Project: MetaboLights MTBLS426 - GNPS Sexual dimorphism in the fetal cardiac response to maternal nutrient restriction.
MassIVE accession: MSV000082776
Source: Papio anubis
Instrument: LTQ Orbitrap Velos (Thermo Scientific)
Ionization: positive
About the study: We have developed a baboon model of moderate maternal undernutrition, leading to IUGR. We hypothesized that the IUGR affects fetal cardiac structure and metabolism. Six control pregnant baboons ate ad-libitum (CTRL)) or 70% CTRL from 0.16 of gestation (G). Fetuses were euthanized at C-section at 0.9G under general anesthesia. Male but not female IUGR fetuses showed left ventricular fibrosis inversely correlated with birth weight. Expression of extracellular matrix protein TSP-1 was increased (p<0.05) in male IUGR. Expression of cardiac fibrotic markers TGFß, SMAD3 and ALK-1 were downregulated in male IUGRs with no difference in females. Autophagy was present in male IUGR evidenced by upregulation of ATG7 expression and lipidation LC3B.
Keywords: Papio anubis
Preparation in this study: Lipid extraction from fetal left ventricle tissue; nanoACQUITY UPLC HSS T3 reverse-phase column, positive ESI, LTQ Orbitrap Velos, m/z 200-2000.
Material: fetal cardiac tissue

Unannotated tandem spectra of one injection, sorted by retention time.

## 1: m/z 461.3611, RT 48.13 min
M/Z  Relative
83.0963  111
85.0487  398
97.0577  31
99.0602  479
113.0708  41
141.0323  837
148.9218  99
155.0470  488
167.0114  32
289.0471  999
303.1107  681
307.1765  563
321.2009  436
403.4618  50
411.4218  31
429.4153  348
443.4731  45

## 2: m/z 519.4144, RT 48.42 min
M/Z  Relative
151.1361  53
184.0366  49
237.1006  31
281.1952  54
436.4881  61
459.4095  70
461.5265  66
483.6516  50
489.5922  38
501.5638  999
502.4676  113
503.6612  34
510.5000  134
511.5040  180

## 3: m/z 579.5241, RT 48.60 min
M/Z  Relative
123.0493  77
135.0501  91
136.0295  55
137.0658  104
149.0702  84
151.1633  100
163.1422  70
165.1264  92
239.2595  459
240.2405  420
247.2561  178
248.2418  183
265.2621  951
266.2646  999
267.2269  106
321.3181  264
322.3422  393
504.6057  268

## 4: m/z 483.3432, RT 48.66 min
M/Z  Relative
177.1102  45
189.0767  37
205.0791  999
217.1598  103
227.1786  40
329.2789  161
338.8833  47
343.2782  104
344.4123  45
395.3926  94
425.3463  46
437.4244  39
441.4826  43
447.5145  110
465.5279  226
466.5021  158
474.8710  64
475.4826  53

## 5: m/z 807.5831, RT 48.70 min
M/Z  Relative
184.0212  999
184.9919  95
231.1254  80
577.7009  97
665.7102  51
666.6897  101
719.6148  56
747.6146  78
748.6615  74
788.7140  85
789.7163  138

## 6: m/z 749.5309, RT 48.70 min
M/Z  Relative
184.0732  999
185.0767  200
749.5303  104

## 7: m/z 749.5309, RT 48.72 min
M/Z  Relative
184.0120  491
185.0949  96
358.2943  118
392.3917  228
393.3876  119
481.4248  151
573.4376  65
577.5922  999
608.7125  173
625.5016  74
645.6528  78
651.7022  84
661.6877  75
688.5709  60
690.5104  90
695.8141  84
731.6614  569
732.7609  86

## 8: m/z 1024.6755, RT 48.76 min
M/Z  Relative
264.3161  89
502.5936  71
520.6909  492
538.6496  117
682.6984  98
700.6641  34
844.8683  127
862.8093  103
1006.8182  999

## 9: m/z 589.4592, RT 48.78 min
M/Z  Relative
259.2695  99
277.3161  178
319.3398  54
377.2392  56
404.8234  71
433.3734  51
449.4943  95
503.4926  64
526.6264  59
529.5126  135
531.5468  546
545.5498  70
547.5153  53
553.5898  110
559.5860  71
570.6116  56
571.5795  999
572.5924  151

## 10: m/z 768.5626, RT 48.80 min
M/Z  Relative
184.0077  938
185.1279  79
307.3602  48
361.3526  301
375.3396  76
376.3257  82
377.3997  103
408.3014  55
475.4423  68
476.5480  71
500.4812  80
544.7590  77
545.6263  117
626.7635  56
627.6772  999
668.7183  75
750.6785  346
751.6478  42

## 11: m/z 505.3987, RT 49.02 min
M/Z  Relative
171.1598  55
193.1601  46
241.2849  72
243.2725  59
266.2041  65
277.2998  253
307.2169  55
417.4259  46
429.5108  66
443.4789  76
446.9569  136
449.3546  67
461.5573  100
470.4982  54
486.5941  62
487.6646  999
488.5854  460
497.1561  279

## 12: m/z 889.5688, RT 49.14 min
M/Z  Relative
270.2227  36
342.4124  49
343.3741  50
627.6998  201
628.6872  307
629.6791  999
871.7803  59

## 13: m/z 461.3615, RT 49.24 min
M/Z  Relative
85.0671  320
99.0536  349
113.0456  88
141.0622  639
148.9352  100
155.0702  624
289.0958  999
303.0988  959
307.1972  257
321.1846  203
429.4991  44
443.3995  51

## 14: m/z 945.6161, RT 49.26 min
M/Z  Relative
319.0400  645
483.3712  62
485.5045  75
603.6644  67
624.6238  64
627.6245  999
628.4688  138
641.3135  298
646.4836  68
703.6451  148
876.6521  89
885.8093  73
887.6518  113
888.8442  81
913.8528  61
920.5274  171
926.8864  95
927.8296  281

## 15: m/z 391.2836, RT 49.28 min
M/Z  Relative
71.0963  119
113.0307  255
148.9947  999
166.9816  235
261.0710  130
279.1323  934

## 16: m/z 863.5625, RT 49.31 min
M/Z  Relative
184.1579  52
337.4119  36
577.7430  36
579.6375  118
583.4874  208
597.5308  42
603.6909  999
651.7913  54
652.7122  60
678.7239  198
739.9521  42
740.5687  33
751.8369  33
765.7069  54
805.8256  102
831.8204  65
845.6732  248
846.8214  47

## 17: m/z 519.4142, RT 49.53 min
M/Z  Relative
291.3511  210
313.2176  429
328.2614  181
334.3479  179
337.3045  162
391.2701  113
421.2926  127
437.4321  154
445.3580  152
461.4843  999
464.2878  138
469.5724  177
473.5304  200
474.5190  146
476.7171  265
483.5175  481
484.2763  131
502.5634  766

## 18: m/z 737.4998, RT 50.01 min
M/Z  Relative
138.8905  31
146.9814  62
184.0731  999
185.0768  174
186.0774  107
193.8386  34
327.1750  68
358.0511  39
375.4438  43
392.7278  31
448.5303  30
465.2661  39
517.9180  37
554.4903  829
561.7217  40
639.4390  381
666.2556  37
678.4824  367

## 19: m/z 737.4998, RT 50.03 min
M/Z  Relative
184.0483  91
185.0585  46
378.3094  40
379.2833  34
551.2399  35
552.6829  87
554.6310  71
596.6069  44
639.5399  359
650.6971  39
678.5720  999
679.6245  208
719.6548  84

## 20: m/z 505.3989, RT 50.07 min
M/Z  Relative
221.1803  102
229.1973  101
237.2719  84
246.2815  80
277.2792  104
377.9478  121
387.2610  79
407.4186  89
426.4673  78
435.6546  185
446.8805  177
460.3760  136
463.4743  120
468.7031  107
471.4284  100
487.5078  999
488.5947  180
497.2146  335

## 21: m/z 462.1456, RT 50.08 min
M/Z  Relative
149.0449  258
150.0432  77
167.0557  58
223.0636  38
225.0408  67
240.1609  31
325.9777  44
341.0182  358
342.0183  929
359.0286  342
360.0292  999
430.0905  345

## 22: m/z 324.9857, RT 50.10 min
M/Z  Relative
137.1472  202
139.1129  290
151.0993  484
182.1099  182
183.1344  487
218.2026  355
235.1960  231
238.2645  195
263.2679  195
265.2506  486
266.2932  194
267.3065  381
268.2660  177
269.2309  336
271.2506  222
279.1284  282
283.3270  480
289.3091  999

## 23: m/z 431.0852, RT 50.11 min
M/Z  Relative
341.0061  189
342.0369  239
343.0182  999
359.0173  47
360.0429  60
360.9982  239

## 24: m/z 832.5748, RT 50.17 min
M/Z  Relative
183.9753  999
185.0557  217
185.9820  78
745.6223  133
747.6183  30
773.5998  66

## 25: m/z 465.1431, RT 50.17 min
M/Z  Relative
109.1008  77
110.9165  69
149.0447  254
150.0442  75
151.0414  146
226.7971  64
227.0396  68
227.8954  57
305.0677  60
342.0169  280
343.0158  498
344.0153  859
357.7490  67
360.0284  197
361.0258  557
362.0260  999
432.0851  250
447.3492  68

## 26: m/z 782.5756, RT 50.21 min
M/Z  Relative
184.0459  783
185.0531  81
341.4236  31
344.2556  273
439.4562  146
599.6082  33
623.6757  41
641.6727  999
722.7249  46
723.6641  151
739.5568  32
764.6876  154

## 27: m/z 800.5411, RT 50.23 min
M/Z  Relative
184.0133  719
344.3484  79
439.4323  107
507.5016  68
615.7134  735
616.6133  66
626.6948  59
627.9094  126
628.6688  785
641.7671  225
659.7164  251
686.8553  51
741.0532  124
742.7110  61
764.7762  153
768.7668  49
782.6552  999
783.9521  52

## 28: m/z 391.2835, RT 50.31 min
M/Z  Relative
71.0579  129
113.0583  266
148.9913  999
166.9819  241
261.1079  112
279.1524  896
373.3675  36

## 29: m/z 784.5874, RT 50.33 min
M/Z  Relative
184.0315  999
341.3439  50
625.6774  84
642.9634  43
643.6829  535
723.6399  122
725.7378  42
766.6493  236

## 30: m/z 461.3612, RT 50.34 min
M/Z  Relative
99.1372  252
113.1413  87
141.0723  865
149.1464  123
289.1413  999
303.1693  855
307.2910  309
321.3002  245
443.5137  78
445.2482  521
